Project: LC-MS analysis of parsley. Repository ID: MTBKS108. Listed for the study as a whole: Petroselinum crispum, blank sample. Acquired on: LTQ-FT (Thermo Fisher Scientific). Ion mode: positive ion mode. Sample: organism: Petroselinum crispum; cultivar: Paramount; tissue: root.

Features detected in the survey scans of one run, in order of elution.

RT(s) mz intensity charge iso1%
3724 106.0689 4.8e4 - -
3724 106.3507 4.8e4 - -
3724 568.6394 4.6e4 - -
3724 282.3812 4.6e4 - -
3724 424.6771 4.6e4 - -
3724 309.5111 4.4e4 - -
3724 261.3211 4.4e4 - -
3724 141.7535 4.3e4 - -
3724 563.8858 4.2e4 - -
3724 226.9485 4.0e4 - -
3724 130.6756 4.0e4 - -
3724 425.2412 3.9e4 - -
3724 130.7290 3.9e4 - -
3724 283.8804 3.9e4 - -
3724 169.9686 3.7e4 - -
3724 962.2381 3.5e4 - -
3724 517.7159 3.5e4 - -
3724 424.1160 3.4e4 - -
3724 189.5366 3.4e4 - -
3724 571.3099 3.4e4 - -
3724 169.6077 3.4e4 - -
3724 573.3422 3.4e4 - -
3724 125.8998 3.3e4 - -
3724 561.2449 3.3e4 - -
3724 141.3791 3.3e4 - -
3724 376.9441 3.3e4 - -
3724 106.2802 3.3e4 - -
3724 161.8507 3.3e4 - -
3724 964.8181 3.2e4 - -
3724 562.9497 3.2e4 - -
3724 106.2092 3.1e4 - -
3724 261.0841 3.1e4 - -
3724 226.9884 3.0e4 - -
3724 135.9471 3.0e4 - -
3724 106.0340 3.0e4 - -
3724 308.6483 2.9e4 - -
3724 130.7826 2.9e4 - -
3724 125.8503 2.9e4 - -
3724 141.3782 2.9e4 - -
3724 188.3061 2.9e4 - -
3724 130.7829 2.9e4 - -
3724 261.2341 2.8e4 - -
3724 147.8075 2.8e4 - -
3724 843.0915 2.8e4 - -
3724 378.8389 2.8e4 - -
3724 376.7253 2.8e4 - -
3724 147.8683 2.8e4 - -
3724 574.3545 2.8e4 - -
3724 1119.6666 2.8e4 - -
3724 377.4004 2.8e4 - -
3724 106.2806 2.8e4 - -
3724 130.6222 2.7e4 - -
3724 135.8893 2.7e4 - -
3724 226.1486 2.7e4 - -
3724 690.5749 2.7e4 - -
3724 561.1938 2.7e4 1 57
3724 558.3764 2.7e4 - -
3724 308.9132 2.6e4 - -
3724 147.7393 2.6e4 - -
3724 282.3856 2.6e4 - -
3724 135.8957 2.6e4 - -
3724 161.7689 2.6e4 - -
3724 125.9738 2.6e4 - -
3724 649.9582 2.6e4 - -
3724 959.6719 2.6e4 - -
3724 309.3337 2.6e4 - -
3724 260.8948 2.5e4 - -
3724 242.6821 2.5e4 - -
3724 1143.6229 2.5e4 1 89
3724 309.1233 2.5e4 - -
3724 1133.3569 2.5e4 - -
3724 261.1709 2.5e4 - -
3724 242.8663 2.5e4 - -
3724 750.2001 2.5e4 - -
3724 309.4224 2.5e4 - -
3724 282.3780 2.5e4 - -
3724 967.4116 2.5e4 - -
3724 147.7999 2.4e4 - -
3724 1137.4502 2.4e4 - -
3724 135.8380 2.4e4 - -
3724 526.1602 2.4e4 - -
3724 130.6227 2.4e4 - -
3724 566.0067 2.4e4 3 142
3724 226.8692 2.4e4 - -
3724 563.8318 2.3e4 - -
3724 261.3844 2.2e4 - -
3724 378.2814 2.2e4 - -
3724 261.7250 2.2e4 - -
3724 748.6395 2.2e4 - -
3724 519.2099 2.2e4 - -
3724 161.8721 2.1e4 - -
3724 188.3096 2.1e4 - -
3724 584.2716 2.1e4 - -
3724 162.0557 2.1e4 - -
3724 125.9861 2.0e4 - -
3724 242.8637 2.0e4 - -
3724 261.5348 2.0e4 - -
3724 309.8109 1.9e4 - -
3724 130.8357 1.9e4 - -
3724 376.6150 1.9e4 - -
3724 480.4077 1.8e4 - -
3724 747.0851 1.8e4 - -
3724 520.7125 1.8e4 - -
3724 141.3804 1.8e4 - -
3724 1124.1041 1.7e4 - -
3724 483.0704 1.7e4 - -
3724 242.4979 1.7e4 - -
3724 147.8759 1.6e4 - -
3724 558.3431 1.6e4 - -
3724 243.0492 1.6e4 - -
3724 565.9977 1.6e4 - -
3726 113.1737 8.5e4 - -
3726 566.1050 8.4e4 - -
3726 141.6304 8.0e4 - -
3726 562.2787 7.9e4 - -
3726 566.4012 7.8e4 1 19
3726 106.2448 7.4e4 - -
3726 113.1734 6.8e4 - -
3726 558.2512 5.6e4 - -
3726 558.2813 5.5e4 - -
3726 574.4551 5.5e4 - -
3726 102.9989 5.3e4 - -
3726 574.4869 5.2e4 - -
3726 161.7279 5.0e4 - -
3726 125.7760 5.0e4 - -
3726 141.7549 4.9e4 - -
3726 558.2660 4.7e4 - -
3726 574.4721 4.4e4 - -
3726 566.1988 4.3e4 1 31
3726 188.9800 4.3e4 3 39
3726 141.7546 4.3e4 - -
3726 106.2444 4.0e4 - -
3726 188.5314 3.8e4 - -
3726 170.0573 3.7e4 - -
3726 283.8786 3.7e4 - -
3726 102.9906 3.6e4 - -
3726 169.9669 3.6e4 - -
3726 103.0321 3.6e4 - -
3726 560.3085 3.6e4 1 47
3726 102.9658 3.5e4 - -
3726 125.7883 3.5e4 - -
3726 161.7076 3.4e4 - -
3726 569.2856 3.3e4 - -
3726 376.7218 3.3e4 - -
3726 226.1473 3.3e4 - -
3726 170.2387 3.2e4 - -
3726 113.3744 3.1e4 - -
3726 141.5050 3.1e4 - -
3726 565.2740 2.8e4 - -
3726 574.5005 2.8e4 - -
3726 423.5565 2.7e4 - -
3726 564.2286 2.7e4 - -
3726 113.0537 2.6e4 - -
3726 162.0551 2.6e4 - -
3726 425.8077 2.6e4 - -
3726 614.7370 2.6e4 - -
3726 673.2183 2.5e4 - -
3726 106.1389 2.5e4 - -
3726 103.0238 2.4e4 - -
3726 226.1870 2.4e4 - -
3726 102.9575 2.4e4 - -
3726 106.3861 2.2e4 - -
3726 574.4388 2.2e4 - -
3726 612.6440 2.2e4 - -
3726 242.6795 2.2e4 - -
3726 130.6231 2.2e4 - -
3726 558.2966 2.1e4 - -
3726 675.7465 2.0e4 - -
3726 125.9742 2.0e4 - -
3726 1129.4138 2.0e4 - -
3726 130.5693 1.9e4 - -
3726 130.7282 1.8e4 - -
3726 559.3368 1.8e4 - -
3726 169.5185 1.8e4 - -
3726 563.2449 1.8e4 - -
3726 242.4953 1.8e4 - -
3726 425.2470 1.8e4 - -
3726 677.0178 1.7e4 - -
3726 161.8528 1.7e4 - -
3726 130.6748 1.7e4 - -
3726 422.9969 1.7e4 - -
3726 130.7816 1.7e4 - -
3726 426.3746 1.6e4 - -
3726 113.4561 1.6e4 - -
3726 141.8810 1.6e4 - -
3726 188.1953 1.6e4 - -
3726 113.4547 1.6e4 - -
3726 281.8851 1.5e4 - -
3726 136.0048 1.5e4 - -
3728 113.2946 3.4e4 - -
3728 613.8413 2.9e4 - -
3728 581.5354 2.5e4 - -
3728 649.9476 2.4e4 - -
3728 106.3157 2.3e4 - -
3728 526.1527 2.3e4 - -
3728 552.4593 2.1e4 - -
3730 189.3132 4.5e4 3 33
3732 262.2181 8.4e4 - -
3738 671.2908 2.0e4 1 23
3738 244.1918 1.6e4 - -
3740 550.2627 3.3e4 1 23
3740 580.3798 3.1e4 1 27
3742 594.2889 5.2e4 1 22
3742 725.2954 1.9e4 1 33
3744 640.2937 1.8e4 1 48
3749 263.2205 6.9e4 1 5
3749 741.2863 5.1e4 - -
3752 580.2702 7.4e4 1 20
3754 608.2653 1.0e5 1 22
3754 654.3073 5.3e4 1 21
3754 680.1997 2.7e4 1 14
3754 784.3087 2.1e4 - -
3757 306.2434 2.6e4 1 14
3757 662.1890 1.8e4 1 21
3759 564.2390 3.4e4 - -
3764 324.2080 1.7e4 - -
3767 796.2913 7.0e4 1 26
3775 628.2920 5.9e4 1 21
3783 324.2078 1.6e4 - -
3785 352.2393 3.9e4 1 13
3788 834.3990 2.4e4 1 33
3788 669.2650 1.7e4 1 21
3790 610.2807 1.1e5 1 26
3790 420.2214 2.8e4 1 15
3793 672.3181 1.8e4 1 22
3800 616.2918 2.7e4 1 18
3800 543.2354 2.7e4 1 21
3800 575.3091 2.3e4 1 17
3806 378.2647 2.6e4 1 13
3806 811.4497 1.7e4 1 40
3808 711.3290 6.7e4 1 26
3808 550.2596 4.3e4 1 18
3811 373.2970 1.5e4 1 13
3813 628.2918 6.8e4 1 21
3813 582.2505 2.8e4 1 21
3813 816.3187 1.8e4 - -
3816 724.2774 2.1e4 - -
3821 412.2160 6.4e4 1 18
3821 651.1576 5.4e4 - -
3824 316.2853 1.8e4 1 13
3829 557.2488 4.5e4 2 48
3832 669.2641 4.0e4 1 19
3834 437.2654 4.8e4 1 19
3834 598.2805 3.5e4 1 21
3842 535.3140 2.9e4 1 20
3842 614.2210 1.7e4 1 20
3847 842.4272 4.5e4 1 37
3847 298.6359 3.1e4 2 19
3850 582.2854 6.2e4 1 22
3850 324.2077 1.7e4 1 19
3853 641.2036 2.8e4 1 30
3861 445.3072 3.6e4 1 19
3863 576.3818 2.9e4 1 32
3863 656.2871 2.6e4 1 20
3865 608.2657 9.9e4 1 24
3865 586.2811 5.6e4 1 19
3873 360.2364 7.6e4 1 15
3873 298.2173 2.2e4 1 14
3873 1336.6998 1.6e4 1 73
3878 526.7309 7.3e4 2 54
3878 957.5095 6.5e4 1 36
3878 518.7446 3.1e4 2 47
3878 633.4020 2.5e4 1 28
3878 795.4557 2.0e4 1 34
3878 483.1361 1.9e4 1 13
3878 394.2058 1.5e4 1 17
3891 654.2707 3.4e4 1 21
3904 564.2387 4.3e4 1 17
3904 627.2245 1.8e4 1 29
3912 557.2490 4.6e4 2 40
3914 519.2712 5.5e4 1 21
3917 725.2908 5.1e4 1 24
3917 608.2649 3.1e4 1 21
3917 567.2744 1.6e4 - -
3920 415.3329 2.0e4 1 20
3933 387.3378 3.8e4 1 17
3939 504.2275 3.8e4 1 15
3947 834.3980 3.2e4 1 30
3950 628.2914 5.0e4 1 19
3950 740.2713 2.7e4 1 24
3952 606.2494 3.7e4 1 19
3963 667.2405 7.5e4 1 32
3974 596.2650 8.9e4 1 25
3974 598.2448 1.8e4 1 17
3982 706.3392 3.0e4 1 28
3987 624.2603 3.1e4 1 18
3987 576.3809 3.0e4 1 22
3998 318.3005 9.6e4 1 15
3998 564.3806 3.8e4 1 22
4003 469.1901 2.0e4 1 18
4006 530.2873 2.6e4 1 18
4006 614.2755 1.7e4 1 23
4009 754.2872 2.6e4 1 22
4009 638.2757 2.5e4 1 18
4014 627.2241 2.8e4 1 23
4022 738.2931 3.8e4 1 29
4025 377.2443 2.0e4 - -
4025 766.3363 1.8e4 1 27
4028 405.2398 3.2e4 1 14
4033 377.2452 3.3e4 - -
4033 751.3286 1.9e4 1 29
4038 637.3197 6.0e4 1 13
4038 648.3003 3.8e4 1 21
4038 608.2682 2.0e4 1 23
4045 516.2726 4.5e4 1 18
4047 594.3921 5.7e4 1 27
4050 217.0500 2.5e4 - -
4050 407.2554 1.6e4 1 14
4055 1012.3486 7.2e4 1 35
4060 564.2381 8.8e4 1 23
4060 596.2645 8.6e4 1 24
4060 361.2490 7.4e4 1 15
4060 343.2384 6.1e4 1 16
4060 592.3754 6.0e4 1 27
4063 217.0498 6.9e4 1 9
4068 579.3075 2.8e4 1 23
4070 609.2304 5.7e4 1 20
4070 575.2250 5.6e4 - -
4070 576.2325 3.8e4 - -
4070 563.2253 2.0e4 1 18
4070 627.2413 1.8e4 1 22
4070 625.2258 1.6e4 1 20
4073 591.2200 4.2e4 1 20
4078 682.2662 2.4e4 1 20
4080 944.5260 1.8e4 1 32
4080 439.3582 1.5e4 1 23
4091 644.2515 2.3e4 1 27
4094 665.1808 2.4e4 1 27
4099 485.7471 3.2e4 2 40
4102 583.2568 4.2e4 1 24
4102 592.3764 3.1e4 1 23
4105 324.2080 1.5e4 - -
4113 564.2401 4.7e4 1 24
4116 328.2854 9.5e4 1 31
4121 315.1239 2.0e4 1 15
4123 608.2673 4.5e4 1 19
4131 670.3035 5.9e4 1 25
4134 706.3395 3.9e4 1 31
4139 672.3181 2.6e4 1 20
4142 665.2875 1.5e4 1 20
4163 453.2611 2.3e4 1 16
4163 485.2409 2.3e4 2 76
4163 419.2562 1.5e4 - -
4165 437.2655 8.5e4 1 19
4165 324.2084 1.7e4 - -
4175 611.2851 9.9e4 1 22
4175 672.3214 8.8e4 1 26
4175 654.3113 6.3e4 1 20
4175 634.3328 5.0e4 1 40
4178 608.2695 2.4e4 1 19
4180 637.3209 7.1e4 1 13
4180 648.3014 6.1e4 1 21
4180 439.3602 5.5e4 1 26
4180 812.4892 2.3e4 1 34
4185 562.2273 3.7e4 1 20
4194 157.2394 4.1e4 - -
4194 220.1078 4.0e4 - -
4197 110.0950 1.1e5 - -
4197 366.5029 1.1e5 - -
4197 219.9089 1.1e5 - -
4197 111.6856 1.1e5 - -
4197 182.9799 1.1e5 3 28
4197 111.6443 1.1e5 - -
4197 111.6032 1.0e5 - -
4197 187.9992 9.4e4 - -
4197 109.9346 9.0e4 - -
4197 555.3057 8.3e4 1 32
4197 111.7682 8.2e4 - -
4197 111.5622 8.0e4 - -
4197 111.8094 6.6e4 - -
4197 546.2795 6.1e4 - -
4197 554.2965 5.7e4 - -
4197 550.2168 5.4e4 1 32
4197 187.7660 5.4e4 - -
4197 551.2831 4.0e4 - -
4197 140.1267 3.9e4 - -
4197 187.9981 3.6e4 - -
4197 110.2948 3.4e4 - -
4197 140.1258 3.4e4 - -
4197 111.8510 3.2e4 - -
4197 274.3803 2.6e4 - -
4197 100.0904 2.6e4 - -
4199 546.4042 1.1e5 - -
4199 546.2948 9.7e4 - -
4199 157.3012 9.6e4 - -
4199 122.3326 9.6e4 - -
4199 219.9488 9.5e4 - -
4199 366.3930 9.4e4 3 63
4199 550.1184 9.4e4 1 23
4199 122.2831 8.5e4 - -
4199 187.8826 8.4e4 - -
4199 545.3005 8.2e4 - -
4199 183.9796 8.1e4 - -
4199 111.7272 6.7e4 - -
4199 1091.6126 6.6e4 - -
4199 220.3890 6.5e4 - -
4199 187.7665 6.3e4 - -
4199 182.9790 6.3e4 3 48
4199 367.8386 6.3e4 3 46
4199 182.8694 6.2e4 - -
